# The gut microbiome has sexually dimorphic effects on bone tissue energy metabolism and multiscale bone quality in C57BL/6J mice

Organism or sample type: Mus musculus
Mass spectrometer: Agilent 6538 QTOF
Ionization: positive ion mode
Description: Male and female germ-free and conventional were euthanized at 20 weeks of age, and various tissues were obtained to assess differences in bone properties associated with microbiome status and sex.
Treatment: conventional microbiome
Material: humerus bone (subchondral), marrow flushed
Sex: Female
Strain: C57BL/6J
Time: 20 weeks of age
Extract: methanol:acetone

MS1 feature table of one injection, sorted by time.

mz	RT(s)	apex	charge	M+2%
110.970	638	1.6e3	-	-
112.046	638	1.2e3	-	-
205.905	639	3.5e3	-	-
204.884	639	2.0e3	-	-
116.970	639	1.3e3	-	-
124.222	639	9.3e2	-	-
124.214	639	8.7e2	-	-
156.074	640	1.5e3	-	-
246.857	640	1.2e3	-	-
124.287	640	9.1e2	-	-
174.143	643	2.8e3	-	-
128.960	643	1.5e3	-	-
126.961	644	2.8e3	-	-
193.928	644	2.2e3	-	-
141.953	648	3.0e3	-	-
114.914	648	2.9e3	-	-
245.095	648	1.6e3	-	-
229.080	648	1.4e3	-	-
241.882	648	1.3e3	-	-
193.991	648	9.6e2	-	-
150.123	650	2.9e3	-	-
113.935	650	2.4e3	-	-
170.069	650	2.4e3	-	-
305.154	650	2.3e3	-	-
132.075	650	1.8e3	-	-
200.852	650	1.6e3	-	-
289.119	650	1.3e3	-	-
170.087	650	1.3e3	-	-
193.923	650	1.2e3	-	-
102.940	653	1.4e3	-	-
124.986	654	1.7e3	-	-
166.133	655	2.2e3	-	-
220.932	655	1.6e3	-	-
114.088	655	1.3e3	-	-
172.861	655	1.3e3	-	-
220.880	657	1.9e3	-	-
100.928	658	2.4e3	-	-
148.906	659	1.4e3	-	-
116.069	659	1.2e3	-	-
116.947	659	9.4e2	-	-
193.928	661	1.8e3	-	-
124.175	661	1.1e3	-	-
124.222	661	9.3e2	-	-
186.100	663	1.8e3	-	-
305.148	663	1.5e3	-	-
318.871	665	7.1e2	-	-
161.977	666	1.7e3	-	-
185.095	668	7.2e3	-	-
229.085	668	4.1e3	-	-
127.028	668	1.4e3	-	-
193.991	669	9.8e2	-	-
126.023	670	2.8e3	-	-
111.943	672	2.4e3	-	-
221.874	672	1.0e3	-	-
113.939	673	2.0e3	-	-
124.264	673	9.4e2	-	-
215.119	674	1.8e3	-	-
213.886	674	1.5e3	-	-
130.084	674	1.3e3	-	-
120.964	676	3.6e3	-	-
243.936	676	1.3e3	-	-
288.918	677	1.9e3	-	-
126.089	677	1.2e3	-	-
108.077	678	3.5e3	-	-
124.276	678	8.8e2	-	-
126.961	680	2.3e3	-	-
139.104	680	1.8e3	-	-
128.948	680	1.7e3	-	-
175.118	680	1.3e3	-	-
222.895	680	1.2e3	-	-
246.857	680	1.1e3	-	-
158.946	680	9.8e2	-	-
174.148	681	2.2e3	-	-
136.069	681	1.3e3	-	-
156.074	683	1.3e3	-	-
220.932	683	1.3e3	-	-
120.968	684	3.2e3	-	-
161.981	684	1.4e3	-	-
112.046	684	1.1e3	-	-
297.164	684	1.0e3	-	-
108.957	685	4.0e3	-	-
111.940	685	2.4e3	-	-
241.877	685	1.3e3	-	-
141.957	687	2.5e3	-	-
109.073	687	1.7e3	-	-
102.088	687	1.4e3	-	-
221.874	687	8.9e2	-	-
213.886	688	1.6e3	-	-
102.940	688	1.5e3	-	-
132.899	688	1.4e3	-	-
324.886	688	1.2e3	-	-
124.986	688	1.1e3	-	-
1559.911	689	1.3e3	-	-
197.910	689	1.2e3	-	-
148.906	689	1.1e3	-	-
178.884	689	1.0e3	-	-
193.972	691	1.2e3	-	-
139.100	692	1.6e3	-	-
226.152	692	1.3e3	-	-
246.857	693	9.6e2	-	-
217.103	695	4.1e3	-	-
123.962	695	3.5e3	-	-
226.948	696	2.5e3	-	-
126.997	696	1.9e3	-	-
124.163	696	1.1e3	-	-
259.108	696	9.5e2	-	-
254.866	696	8.2e2	-	-
126.961	698	2.7e3	-	-
114.914	698	2.7e3	-	-
305.154	698	1.7e3	-	-
116.106	698	1.4e3	-	-
156.074	699	1.3e3	-	-
130.998	700	2.3e3	-	-
226.152	700	1.5e3	-	-
289.119	700	1.1e3	-	-
141.933	700	1.1e3	-	-
124.229	700	7.3e2	-	-
262.918	702	1.9e3	-	-
166.133	702	1.5e3	-	-
193.928	702	1.5e3	-	-
305.148	702	1.5e3	-	-
130.084	702	1.4e3	-	-
121.086	703	1.4e3	-	-
100.956	704	9.1e3	-	-
113.939	704	1.6e3	-	-
221.874	704	1.5e3	-	-
139.117	704	1.2e3	-	-
124.198	704	7.4e2	-	-
184.883	706	3.8e3	-	-
105.940	706	1.6e3	-	-
285.271	706	1.3e3	-	-
132.063	707	1.6e3	-	-
125.960	707	1.4e3	-	-
109.073	707	1.2e3	-	-
162.123	708	1.8e3	-	-
179.904	708	9.5e2	-	-
126.965	710	2.9e3	-	-
215.083	710	1.0e3	-	-
100.928	711	1.5e3	-	-
217.103	714	4.7e3	-	-
141.953	717	3.0e3	-	-
166.133	717	1.6e3	-	-
124.222	717	8.6e2	-	-
120.964	718	2.9e3	-	-
148.093	718	1.3e3	-	-
128.956	719	1.4e3	-	-
112.109	719	9.8e2	-	-
121.964	721	9.2e2	-	-
301.134	723	1.3e3	-	-
175.118	723	1.2e3	-	-
148.906	725	1.4e3	-	-
132.899	725	1.3e3	-	-
295.188	725	1.1e3	-	-
123.962	727	2.6e3	-	-
110.974	727	1.1e3	-	-
197.910	727	1.0e3	-	-
305.154	729	2.5e3	-	-
144.990	730	1.5e3	-	-
243.936	730	1.4e3	-	-
124.160	730	9.6e2	-	-
124.175	730	8.2e2	-	-
193.923	732	1.4e3	-	-
130.084	732	1.4e3	-	-
226.173	733	1.1e3	-	-
141.957	734	3.0e3	-	-
158.972	734	1.4e3	-	-
213.886	734	1.4e3	-	-
100.074	736	9.6e2	-	-
1243.953	736	9.4e2	-	-
262.918	737	1.7e3	-	-
161.977	737	1.6e3	-	-
116.928	737	1.1e3	-	-
241.882	738	8.8e2	-	-
192.937	738	8.0e2	-	-
114.955	740	2.5e3	-	-
178.884	740	1.2e3	-	-
139.104	741	1.8e3	-	-
204.884	741	1.5e3	-	-
114.914	742	2.5e3	-	-
156.074	744	9.1e2	-	-
160.987	745	2.1e3	-	-
100.928	745	1.6e3	-	-
215.119	747	1.6e3	-	-
120.964	748	2.7e3	-	-
108.077	748	2.7e3	-	-
142.945	748	1.2e3	-	-
111.940	749	2.4e3	-	-
116.069	749	1.3e3	-	-
141.933	749	1.1e3	-	-
305.154	751	1.8e3	-	-
120.968	752	2.9e3	-	-
131.999	752	2.2e3	-	-
193.928	752	1.2e3	-	-
114.088	752	1.1e3	-	-
289.119	752	1.0e3	-	-
123.962	753	2.9e3	-	-
126.965	753	1.8e3	-	-
126.124	753	1.5e3	-	-
161.977	753	1.4e3	-	-
295.188	753	1.2e3	-	-
